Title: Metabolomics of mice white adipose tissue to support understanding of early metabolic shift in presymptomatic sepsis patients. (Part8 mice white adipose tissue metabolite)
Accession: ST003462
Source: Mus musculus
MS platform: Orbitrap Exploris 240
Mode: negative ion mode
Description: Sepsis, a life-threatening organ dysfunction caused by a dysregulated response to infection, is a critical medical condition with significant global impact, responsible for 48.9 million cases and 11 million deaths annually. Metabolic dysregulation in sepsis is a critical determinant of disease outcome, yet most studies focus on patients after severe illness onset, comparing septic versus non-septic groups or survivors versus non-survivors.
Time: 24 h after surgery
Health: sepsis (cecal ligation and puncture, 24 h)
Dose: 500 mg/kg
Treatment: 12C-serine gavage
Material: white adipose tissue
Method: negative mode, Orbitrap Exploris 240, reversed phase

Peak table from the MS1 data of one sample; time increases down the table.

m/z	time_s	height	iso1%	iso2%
218.952	604	3.4e4	-	-
403.849	604	3.3e4	-	-
293.179	604	3.3e4	-	-
608.736	604	3.2e4	-	-
624.755	604	4.2e4	-	-
251.938	604	4.0e4	-	-
582.881	604	3.2e4	-	-
219.951	605	9.7e4	-	-
102.934	605	7.8e4	-	-
402.867	605	3.8e4	-	-
204.974	605	3.8e4	-	-
348.839	605	3.6e4	-	-
299.825	605	2.8e4	-	-
132.923	606	4.1e4	-	-
402.851	606	3.4e4	-	-
102.957	606	3.3e4	-	-
288.936	606	3.9e4	-	-
176.949	606	3.7e4	-	-
256.868	606	3.5e4	-	-
124.891	606	3.4e4	-	-
218.868	606	3.3e4	-	-
616.768	607	4.7e4	-	-
496.790	607	4.0e4	-	-
541.824	608	4.6e4	-	-
678.797	608	4.0e4	-	-
248.922	608	3.6e4	-	-
186.888	608	3.2e4	-	-
672.780	608	4.3e4	-	-
617.767	609	4.0e4	-	-
314.848	609	3.5e4	-	-
790.696	609	3.5e4	-	-
320.833	609	2.8e4	-	-
186.114	609	2.7e4	-	-
266.896	610	4.7e4	-	-
191.946	610	3.4e4	-	-
488.808	610	3.4e4	-	-
464.163	610	3.3e4	-	-
437.814	610	3.1e4	-	-
292.883	610	2.7e4	-	-
173.876	610	2.9e4	-	-
192.890	611	3.5e4	-	-
330.899	611	3.4e4	-	-
165.894	611	3.2e4	-	-
556.817	612	4.3e4	-	-
112.988	612	4.0e4	-	-
756.740	612	3.9e4	-	-
164.895	612	3.4e4	-	-
557.814	612	2.8e4	-	-
209.919	612	3.8e4	-	-
214.880	612	3.4e4	-	-
378.845	612	3.0e4	-	-
538.801	613	3.7e4	-	-
690.749	613	3.6e4	-	-
264.889	613	3.2e4	-	-
256.921	613	3.1e4	-	-
483.792	613	3.1e4	-	-
102.933	614	7.4e4	-	-
293.179	614	4.2e4	-	-
403.850	614	3.6e4	-	-
221.842	614	3.2e4	-	-
219.951	615	8.3e4	-	-
212.921	615	5.1e4	-	-
426.829	615	4.1e4	-	-
104.929	615	3.9e4	-	-
602.765	615	2.9e4	-	-
354.851	615	2.7e4	-	-
557.871	615	2.7e4	-	-
114.949	615	2.7e4	-	-
223.901	615	1.3e5	-	-
134.895	615	1.1e5	-	-
201.867	615	4.5e4	-	-
171.947	615	3.9e4	-	-
158.893	615	3.1e4	-	-
115.921	616	1.3e5	-	-
174.951	616	3.6e4	-	-
146.884	616	3.3e4	-	-
219.950	617	8.6e4	-	-
187.097	617	3.2e4	-	-
748.723	617	4.0e4	-	-
444.182	617	3.6e4	-	-
214.926	617	3.1e4	-	-
538.826	617	3.0e4	-	-
292.883	617	2.9e4	-	-
299.259	617	2.8e4	-	-
321.872	617	2.7e4	-	-
535.807	618	4.1e4	-	-
327.906	618	3.5e4	-	-
679.704	618	3.3e4	-	-
204.897	618	3.0e4	-	-
180.919	618	2.9e4	-	-
102.933	619	7.1e4	-	-
519.779	619	3.6e4	-	-
518.831	619	3.1e4	-	-
294.954	620	5.4e4	-	-
330.899	620	3.5e4	-	-
302.874	620	3.3e4	-	-
333.865	620	3.2e4	-	-
186.888	620	3.1e4	-	-
790.696	620	3.1e4	-	-
236.920	620	3.0e4	-	-
112.988	621	3.6e4	-	-
266.896	621	3.0e4	-	-
380.922	621	4.5e4	-	-
576.863	621	4.5e4	-	-
678.797	621	3.1e4	-	-
105.017	621	2.7e4	-	-
238.858	622	4.3e4	-	-
417.849	622	4.3e4	-	-
446.832	622	3.8e4	-	-
123.911	622	3.5e4	-	-
606.787	622	3.0e4	-	-
750.723	622	2.9e4	-	-
276.896	622	2.9e4	-	-
223.901	623	9.7e4	-	-
747.692	623	7.1e4	-	-
260.917	623	4.7e4	-	-
766.695	623	3.7e4	-	-
159.887	623	3.5e4	-	-
507.876	623	3.4e4	-	-
744.785	623	3.4e4	-	-
860.677	623	3.1e4	-	-
450.841	623	3.4e4	-	-
119.033	623	3.2e4	-	-
347.841	623	3.2e4	-	-
102.934	624	7.5e4	-	-
390.872	624	4.5e4	-	-
324.908	624	4.0e4	-	-
407.879	624	3.9e4	-	-
539.826	624	3.2e4	-	-
344.864	624	3.2e4	-	-
124.891	624	3.0e4	-	-
437.814	624	2.7e4	-	-
136.906	624	2.7e4	-	-
793.691	625	4.3e4	-	-
228.897	625	3.5e4	-	-
176.949	625	3.1e4	-	-
256.921	625	2.7e4	-	-
672.780	625	4.7e4	-	-
532.810	625	3.1e4	-	-
174.951	625	2.7e4	-	-
219.951	626	9.8e4	-	-
182.902	626	4.1e4	-	-
538.826	626	3.2e4	-	-
816.710	626	2.9e4	-	-
121.923	627	5.5e4	-	-
162.934	627	4.0e4	-	-
114.949	627	3.7e4	-	-
132.923	627	3.4e4	-	-
223.901	627	1.1e5	-	-
342.854	627	4.8e4	-	-
126.874	627	4.5e4	-	-
518.831	627	4.0e4	-	-
276.896	627	3.3e4	-	-
89.941	627	3.3e4	-	-
480.793	627	2.8e4	-	-
216.870	628	4.5e4	-	-
669.749	628	4.0e4	-	-
468.816	628	4.0e4	-	-
158.939	628	3.6e4	-	-
541.824	629	4.7e4	-	-
556.720	629	3.7e4	-	-
306.908	629	3.3e4	-	-
860.678	629	3.9e4	-	-
299.825	629	3.4e4	-	-
100.905	629	3.2e4	-	-
314.848	629	3.2e4	-	-
319.890	629	3.2e4	-	-
306.859	629	3.0e4	-	-
264.889	629	3.0e4	-	-
488.808	629	2.9e4	-	-
167.924	629	2.9e4	-	-
488.779	629	2.8e4	-	-
630.765	630	2.8e4	-	-
209.919	631	4.0e4	-	-
218.952	631	4.0e4	-	-
117.000	631	3.9e4	-	-
608.736	631	3.4e4	-	-
214.880	631	3.5e4	-	-
248.922	631	3.4e4	-	-
403.849	631	3.4e4	-	-
667.705	631	2.9e4	-	-
166.994	632	4.0e4	-	-
495.791	632	3.4e4	-	-
394.818	633	3.5e4	-	-
191.946	633	3.3e4	-	-
790.694	633	3.2e4	-	-
154.974	633	3.0e4	-	-
204.974	633	3.3e4	-	-
472.812	633	3.0e4	-	-
158.893	633	2.9e4	-	-
102.934	634	8.6e4	-	-
251.938	634	4.2e4	-	-
176.949	634	3.1e4	-	-
372.900	635	3.9e4	-	-
463.890	635	3.4e4	-	-
173.876	635	3.2e4	-	-
223.901	635	1.3e5	-	-
257.920	635	5.5e4	-	-
256.921	635	3.1e4	-	-
468.816	635	3.1e4	-	-
208.977	635	2.7e4	-	-
464.803	636	5.2e4	-	-
130.984	636	3.4e4	-	-
146.884	636	3.3e4	-	-
174.952	636	3.1e4	-	-
330.827	636	2.9e4	-	-
174.926	637	5.2e4	-	-
127.942	637	4.7e4	-	-
284.878	637	3.5e4	-	-
756.741	637	3.4e4	-	-
328.891	637	2.8e4	-	-
582.881	637	2.8e4	-	-
309.857	637	4.4e4	-	-
515.823	637	4.2e4	-	-
451.808	637	3.6e4	-	-
557.871	637	3.1e4	-	-
219.951	638	8.9e4	-	-
530.792	638	4.5e4	-	-
231.871	638	4.2e4	-	-
266.896	638	4.1e4	-	-
256.868	638	4.0e4	-	-
147.942	638	3.2e4	-	-
579.813	638	3.2e4	-	-
507.876	638	2.7e4	-	-
228.897	638	2.6e4	-	-
436.132	639	7.0e4	-	-
402.867	639	4.3e4	-	-
450.842	639	3.5e4	-	-
181.907	639	3.5e4	-	-
141.936	639	3.5e4	-	-
214.926	639	3.5e4	-	-
204.974	639	3.5e4	-	-
192.890	639	3.0e4	-	-
426.103	639	6.1e4	-	-
346.864	639	4.8e4	-	-
673.742	639	4.2e4	-	-
793.691	639	3.9e4	-	-
186.934	639	3.9e4	-	-
617.768	639	3.8e4	-	-
428.101	639	3.7e4	-	-
611.717	639	3.5e4	-	-
407.879	639	3.3e4	-	-
388.890	639	2.9e4	-	-
417.849	639	2.6e4	-	-
347.841	640	3.2e4	-	-
203.074	640	3.0e4	-	-
178.904	640	3.8e4	-	-
778.711	640	3.6e4	-	-
477.778	640	2.9e4	-	-
167.923	640	2.7e4	-	-
248.922	641	3.5e4	-	-
237.959	641	2.8e4	-	-
219.951	642	9.9e4	-	-
333.864	642	3.6e4	-	-
535.807	642	3.2e4	-	-
114.949	642	3.0e4	-	-
100.953	642	4.0e4	-	-
251.915	642	3.4e4	-	-
481.793	642	3.3e4	-	-
513.311	643	1.3e5	-	-
398.887	643	3.3e4	-	-
309.174	643	3.2e4	-	-
550.799	643	3.0e4	-	-
276.874	644	5.4e4	-	-
343.893	644	4.3e4	-	-
439.837	644	3.7e4	-	-
223.951	644	3.5e4	-	-
403.849	644	3.3e4	-	-
102.933	644	6.3e4	-	-
384.874	644	4.2e4	-	-
271.874	644	3.5e4	-	-
766.694	644	3.1e4	-	-
235.858	645	6.3e4	-	-
624.707	645	4.3e4	-	-
507.876	645	3.3e4	-	-
330.827	645	3.2e4	-	-
860.678	646	3.7e4	-	-
463.890	646	3.5e4	-	-
367.877	646	2.8e4	-	-
325.907	646	4.0e4	-	-
314.848	646	3.7e4	-	-
299.825	646	3.6e4	-	-
611.717	646	3.5e4	-	-
186.888	646	3.4e4	-	-
119.033	646	2.9e4	-	-
154.974	646	2.8e4	-	-
219.951	647	9.4e4	-	-
308.864	647	4.4e4	-	-
320.834	647	3.9e4	-	-
233.890	648	4.2e4	-	-
608.736	648	2.8e4	-	-
302.874	648	3.6e4	-	-
212.921	648	3.5e4	-	-
414.851	648	3.5e4	-	-
100.953	648	2.7e4	-	-
321.211	649	9.0e4	-	-
174.961	649	2.7e4	-	-
191.946	650	3.2e4	-	-
176.949	650	2.8e4	-	-
192.890	650	3.7e4	-	-
519.778	650	3.6e4	-	-
522.775	650	3.2e4	-	-
306.908	650	3.1e4	-	-
365.884	651	4.3e4	-	-
214.880	651	3.9e4	-	-
335.881	651	3.7e4	-	-
119.033	651	3.7e4	-	-
557.337	652	7.2e4	-	-
175.962	652	5.3e4	-	-
426.829	652	4.8e4	-	-
348.839	652	3.9e4	-	-
756.740	652	3.7e4	-	-
146.884	652	2.9e4	-	-
223.901	652	1.1e5	-	-
209.919	652	4.0e4	-	-
333.864	652	3.8e4	-	-
355.849	652	3.6e4	-	-
606.787	652	3.3e4	-	-
538.801	652	3.2e4	-	-
748.723	652	2.9e4	-	-
294.880	653	4.8e4	-	-
402.851	653	3.2e4	-	-
102.934	654	8.2e4	-	-
256.868	654	3.9e4	-	-
518.831	654	3.7e4	-	-
203.074	654	3.4e4	-	-
678.796	654	3.1e4	-	-
130.984	654	3.0e4	-	-
750.723	654	2.9e4	-	-
744.784	654	4.2e4	-	-
495.792	654	3.7e4	-	-
158.893	654	3.4e4	-	-
228.897	654	3.3e4	-	-
174.951	654	3.1e4	-	-
318.872	654	2.8e4	-	-
324.846	654	2.7e4	-	-
219.951	655	1.1e5	-	-
112.988	655	3.8e4	-	-
104.929	655	3.7e4	-	-
305.870	655	3.6e4	-	-
157.863	655	3.6e4	-	-
483.792	655	3.5e4	-	-
260.902	655	2.8e4	-	-
158.939	656	3.7e4	-	-
384.874	656	3.7e4	-	-
302.874	656	2.8e4	-	-
538.826	656	2.8e4	-	-
426.103	656	2.8e4	-	-
452.923	656	3.7e4	-	-
256.921	656	3.2e4	-	-
601.363	657	4.1e4	-	-
208.977	657	2.7e4	-	-
608.735	658	5.1e4	-	-
657.749	658	5.1e4	-	-
214.926	658	3.6e4	-	-
488.808	658	3.1e4	-	-
544.818	659	3.9e4	-	-
221.843	659	3.6e4	-	-
557.871	659	3.4e4	-	-
271.874	659	3.2e4	-	-
276.896	659	2.7e4	-	-
690.750	660	4.0e4	-	-
290.890	660	3.3e4	-	-
186.888	660	3.2e4	-	-
319.890	660	4.2e4	-	-
123.911	660	3.1e4	-	-
173.876	660	3.0e4	-	-
598.854	661	4.3e4	-	-
199.894	661	3.4e4	-	-
314.848	661	2.9e4	-	-
624.754	661	4.9e4	-	-
271.228	661	4.0e4	-	-
793.690	661	3.5e4	-	-
306.908	661	3.3e4	-	-
679.705	661	3.0e4	-	-
102.934	662	6.3e4	-	-
149.004	662	4.0e4	-	-
204.897	662	3.6e4	-	-
624.707	662	3.6e4	-	-
556.720	662	3.4e4	-	-
117.000	662	3.2e4	-	-
224.909	663	4.6e4	-	-
496.790	664	4.7e4	-	-
238.858	664	3.9e4	-	-
257.920	664	3.8e4	-	-
157.863	664	3.6e4	-	-
299.825	664	3.1e4	-	-
550.800	664	2.7e4	-	-
102.933	665	7.1e4	-	-
220.945	665	3.8e4	-	-
89.941	665	3.7e4	-	-
530.792	665	3.7e4	-	-
617.767	665	3.4e4	-	-
535.807	665	4.2e4	-	-
539.826	665	4.2e4	-	-
176.949	665	4.0e4	-	-
790.695	665	3.6e4	-	-
189.940	665	3.6e4	-	-
394.818	665	2.8e4	-	-
219.950	666	1.1e5	-	-
